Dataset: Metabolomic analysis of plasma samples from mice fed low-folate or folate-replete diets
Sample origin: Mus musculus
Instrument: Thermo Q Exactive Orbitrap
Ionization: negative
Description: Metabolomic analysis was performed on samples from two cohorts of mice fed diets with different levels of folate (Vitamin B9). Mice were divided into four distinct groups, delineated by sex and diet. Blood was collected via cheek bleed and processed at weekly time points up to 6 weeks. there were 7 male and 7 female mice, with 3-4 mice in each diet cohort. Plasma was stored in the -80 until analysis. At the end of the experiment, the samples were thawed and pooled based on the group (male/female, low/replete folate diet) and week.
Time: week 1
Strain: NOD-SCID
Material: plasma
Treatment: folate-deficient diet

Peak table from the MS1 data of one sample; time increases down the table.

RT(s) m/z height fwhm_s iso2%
248 212.086 3.5e4 11 -
250 115.040 2.9e5 26 -
251 148.907 2.1e5 5 -
251 107.050 1.4e5 17 -
252 165.056 8.7e4 20 -
252 346.109 4.7e4 37 -
253 222.078 4.6e5 24 -
253 225.150 9.0e4 62 -
253 353.001 7.5e4 17 -
253 390.124 3.9e4 13 -
255 259.130 8.2e4 37 -
255 225.089 7.2e4 24 -
255 195.114 6.8e4 26 -
255 207.088 3.8e4 27 -
256 188.093 3.3e5 31 -
256 208.029 8.4e4 15 -
256 111.009 5.6e4 15 -
256 164.987 5.0e4 14 -
256 257.078 3.4e4 30 -
257 271.130 4.6e4 23 -
258 178.881 2.8e5 13 -
258 131.072 2.4e5 32 -
258 208.935 3.6e4 46 -
259 180.879 1.1e5 13 -
261 130.999 3.6e4 11 -
262 200.003 2.5e5 13 -
262 453.200 6.1e4 32 -
262 98.398 5.2e4 56 -
262 94.982 5.2e4 18 -
263 112.041 2.6e5 23 -
263 158.083 7.8e4 31 -
263 100.986 7.5e4 208 -
263 75.009 6.5e4 24 -
263 155.047 3.8e4 17 -
264 259.921 4.1e4 134 -
264 271.156 3.5e4 71 -
264 235.842 3.3e4 27 -
265 137.036 1.3e5 18 -
268 273.081 1.0e5 27 -
268 342.168 4.7e4 67 -
268 619.053 4.0e4 33 -
269 223.076 7.1e4 44 -
269 387.142 6.4e4 29 -
269 197.958 4.5e4 115 -
269 338.137 4.4e4 44 -
270 151.007 9.3e4 18 -
270 149.010 5.6e4 205 -
270 334.142 3.7e4 29 -
271 197.155 1.5e5 45 -
271 273.048 1.2e5 23 -
271 220.937 6.2e4 99 -
271 86.025 6.2e4 23 -
275 286.141 3.7e4 38 -
275 221.094 3.6e4 18 -
276 215.104 2.4e5 32 -
276 185.013 1.0e5 15 -
276 136.020 7.5e4 20 -
277 348.043 1.8e5 24 -
277 219.088 4.5e4 34 -
278 174.078 3.5e5 25 -
278 202.073 1.6e5 19 -
278 322.078 6.3e4 29 -
280 110.976 2.0e5 12 -
280 256.156 1.3e5 14 -
280 99.009 6.7e4 24 -
280 195.034 6.7e4 24 -
281 293.117 1.2e5 33 -
281 400.055 9.9e4 30 -
281 164.058 4.7e4 17 -
281 150.018 3.5e4 13 -
282 115.071 4.4e5 14 -
282 117.020 1.6e5 30 -
283 73.030 1.4e5 28 -
284 101.025 1.0e5 34 -
286 392.069 5.1e4 25 -
287 219.107 1.8e5 30 -
287 129.020 8.4e4 39 -
288 110.036 5.4e4 18 -
288 174.056 4.3e4 20 -
288 221.007 3.8e4 51 -
288 309.113 3.5e4 34 -
289 221.031 1.0e5 25 -
290 188.057 4.2e4 32 -
292 149.046 3.3e4 21 -
293 147.067 2.0e5 28 -
293 465.101 8.3e4 11 -
293 418.148 3.8e4 9 -
294 462.175 5.0e4 9 -
294 114.020 4.8e4 28 -
294 88.041 4.8e4 37 -
294 164.003 4.3e4 17 -
294 180.016 3.9e4 14 -
294 296.101 3.8e4 28 -
294 194.119 3.7e4 171 -
295 139.007 3.7e5 135 -
296 383.078 4.9e4 22 -
296 235.073 3.3e4 14 -
297 375.161 5.1e4 32 -
297 481.195 4.8e4 20 -
299 306.059 1.7e5 19 -
299 495.118 1.3e5 15 -
299 281.037 1.1e5 20 -
299 709.378 6.4e4 21 -
299 413.169 3.5e4 19 -
300 351.133 1.3e5 27 -
300 265.045 1.3e5 15 -
300 164.065 1.2e5 12 -
300 166.052 6.1e4 40 -
300 537.247 3.6e4 21 -
301 425.014 1.6e5 16 -
301 130.051 1.3e5 45 -
301 174.091 6.6e4 12 -
301 454.151 5.5e4 18 -
301 417.166 4.1e4 16 -
301 502.992 4.0e4 13 -
301 152.036 4.0e4 84 -
302 338.038 2.7e5 34 -
302 165.069 5.6e4 19 -
302 461.161 4.8e4 78 -
302 424.018 4.3e4 16 -
302 189.005 4.0e4 35 -
302 167.018 3.9e4 15 -
302 258.062 3.9e4 19 -
302 214.092 3.9e4 25 -
302 176.104 3.5e4 16 -
303 279.040 3.1e5 22 -
303 156.076 2.6e5 20 -
303 410.089 2.1e5 15 -
303 84.951 1.8e5 11 -
303 96.985 5.0e4 198 -
304 425.121 2.4e5 14 -
304 163.041 1.0e5 20 -
304 244.066 1.0e5 19 -
304 204.065 6.4e4 22 -
304 329.040 5.0e4 11 -
304 164.127 4.1e4 18 -
306 139.007 3.9e5 14 -
306 164.080 8.4e4 13 -
306 433.107 6.5e4 12 -
307 410.158 2.4e5 15 -
307 420.185 1.3e5 18 -
307 164.063 5.2e4 15 -
307 164.016 3.4e4 15 -
307 208.099 3.4e4 37 -
308 361.161 1.2e5 21 -
308 267.060 8.4e4 15 -
308 281.055 7.3e4 20 -
308 98.398 4.9e4 9 -
308 427.030 4.7e4 15 -
308 497.134 4.6e4 14 -
308 119.050 3.3e4 13 -
308 169.062 3.3e4 29 -
309 348.065 1.5e5 32 -
309 210.045 8.1e4 19 -
309 175.025 6.9e4 19 -
309 427.137 5.1e4 14 -
309 190.073 4.3e4 27 -
310 135.045 1.3e5 19 -
312 84.009 9.1e4 18 -
312 243.088 3.5e4 161 -
313 264.001 4.2e4 17 -
313 183.140 3.8e4 59 -
313 216.088 3.4e4 32 -
313 155.047 3.4e4 20 -
314 355.017 7.1e4 14 -
314 91.065 3.3e4 27 -
315 227.129 1.9e5 51 -
315 784.591 3.5e4 31 -
317 284.126 8.6e4 42 -
317 326.125 8.1e4 26 -
317 135.067 4.4e4 15 -
319 117.037 1.9e5 17 -
320 132.997 5.7e4 14 -
321 237.025 6.0e4 22 -
321 205.072 4.0e4 38 -
321 172.062 4.0e4 51 -
321 110.036 3.5e4 20 -
321 320.118 3.3e4 38 -
322 133.051 2.1e5 27 -
322 226.084 1.6e5 17 -
322 142.051 1.4e5 24 -
322 269.067 9.5e4 19 -
322 94.982 5.8e4 13 -
322 220.977 5.3e4 15 -
322 233.084 5.1e4 15 -
322 254.104 4.7e4 116 -
322 195.014 4.3e4 14 -
322 185.869 3.6e4 48 -
322 338.155 3.4e4 18 -
323 150.023 5.7e4 25 -
323 310.130 5.5e4 47 -
323 116.040 5.0e4 15 -
325 244.120 6.7e4 32 -
325 110.025 5.5e4 47 -
325 166.994 4.8e4 20 -
326 337.151 1.5e5 28 -
326 253.120 1.2e5 20 -
326 619.303 7.6e4 53 -
326 343.065 3.5e4 19 -
327 103.044 4.8e4 17 -
